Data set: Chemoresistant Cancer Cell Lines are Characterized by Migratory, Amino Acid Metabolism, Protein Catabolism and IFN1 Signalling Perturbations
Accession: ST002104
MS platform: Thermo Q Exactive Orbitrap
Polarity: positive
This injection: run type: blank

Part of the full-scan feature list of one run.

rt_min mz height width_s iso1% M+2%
12.02 340.041 5.0e5 17 - -
12.02 212.032 4.4e5 6 - -
12.04 212.122 8.3e5 38 - -
12.04 212.061 7.7e5 18 - -
12.04 343.307 5.7e5 9 - -
12.04 233.875 5.2e5 5 - -
12.04 146.081 5.1e5 8 - -
12.05 322.867 5.8e5 15 - -
12.07 120.102 8.3e5 12 - -
12.07 104.107 5.5e5 22 - -
12.07 462.351 5.4e5 8 - -
12.07 209.915 5.0e5 7 - -
12.07 128.071 3.9e5 6 - -
12.07 395.215 3.6e5 5 - -
12.07 228.885 3.3e5 9 - -
12.08 212.128 7.7e5 9 - -
12.08 212.013 4.6e5 8 - -
12.08 232.191 4.6e5 6 - -
12.08 126.103 4.0e5 17 - -
12.10 235.080 1.1e6 93 - -
12.10 702.496 4.9e5 7 - -
12.10 423.183 3.4e5 7 - -
12.11 412.783 5.3e5 6 - -
12.11 374.749 4.5e5 7 - -
12.13 375.239 5.3e5 13 - -
12.14 356.279 7.8e5 41 - -
12.14 106.957 4.7e5 7 - -
12.17 139.018 3.7e5 8 - -
12.17 233.953 3.7e5 5 - -
12.19 300.204 9.8e5 5 - -
12.19 217.068 7.2e5 67 - -
12.20 213.123 6.0e5 61 - -
12.20 184.073 5.2e5 12 - -
12.22 600.405 6.4e5 60 - -
12.22 92.058 4.0e5 85 - -
12.23 150.112 5.8e5 47 - -
12.23 145.011 5.0e5 9 - -
12.25 279.159 6.6e5 74 - -
12.25 226.888 5.7e5 16 - -
12.25 222.112 5.0e5 13 - -
12.25 245.186 4.9e5 32 - -
12.26 209.915 5.4e5 15 - -
12.28 146.956 1.1e6 6 - -
12.28 144.927 5.7e5 22 - -
12.28 153.859 5.3e5 14 - -
12.31 146.964 9.5e5 5 - -
12.31 217.033 7.3e5 49 - -
12.31 232.191 5.8e5 10 - -
12.32 145.007 1.3e6 8 - -
12.34 160.917 6.4e5 143 - -
12.34 212.033 4.1e5 10 - -
12.36 277.230 7.7e5 55 - -
12.37 184.073 6.8e5 67 - -
12.37 151.097 4.4e5 6 - -
12.37 194.894 3.3e5 5 - -
12.39 226.888 5.6e5 25 - -
12.40 231.134 5.2e5 10 - -
12.43 472.377 8.0e5 5 - -
12.48 144.934 1.1e6 15 - -
12.48 144.954 4.0e5 5 - -
12.48 151.097 3.2e5 5 - -
12.49 212.122 7.3e5 13 - -
12.49 116.071 5.4e5 42 - -
12.49 193.142 5.1e5 21 - -
12.52 146.935 7.2e5 36 - -
12.52 349.766 6.6e5 54 - -
12.52 266.880 6.1e5 30 - -
12.52 130.050 3.4e5 10 - -
12.54 418.291 6.6e5 24 - -
12.57 144.927 3.7e5 9 - -
12.58 146.955 7.2e5 9 - -
12.60 228.885 2.8e5 5 - -
12.61 422.744 7.3e5 20 - -
12.61 113.071 4.6e5 5 - -
12.61 296.052 4.6e5 14 - -
12.64 332.853 5.9e5 29 - -
12.64 106.957 4.6e5 9 - -
12.64 151.097 4.0e5 13 - -
12.67 472.377 5.7e5 36 - -
12.67 375.239 4.7e5 21 - -
12.67 129.958 4.0e5 22 - -
12.69 212.129 6.0e5 8 - -
12.69 145.011 3.9e5 5 - -
12.69 190.108 2.9e5 8 - -
12.70 331.254 1.0e6 14 - -
12.70 212.176 3.5e5 16 - -
12.72 146.964 8.2e5 9 - -
12.72 506.708 6.3e5 25 - -
12.72 146.935 6.1e5 16 - -
12.72 120.065 5.7e5 36 - -
12.72 212.067 4.7e5 7 - -
12.72 128.071 4.2e5 21 - -
12.72 113.071 4.1e5 9 - -
12.75 236.073 4.7e5 5 - -
12.77 340.217 6.9e5 32 - -
12.77 146.118 4.2e5 8 - -
12.80 171.149 4.5e5 28 - -
12.81 114.091 4.5e5 42 - -
12.83 227.187 5.7e5 22 - -
12.84 146.996 1.0e6 8 - -
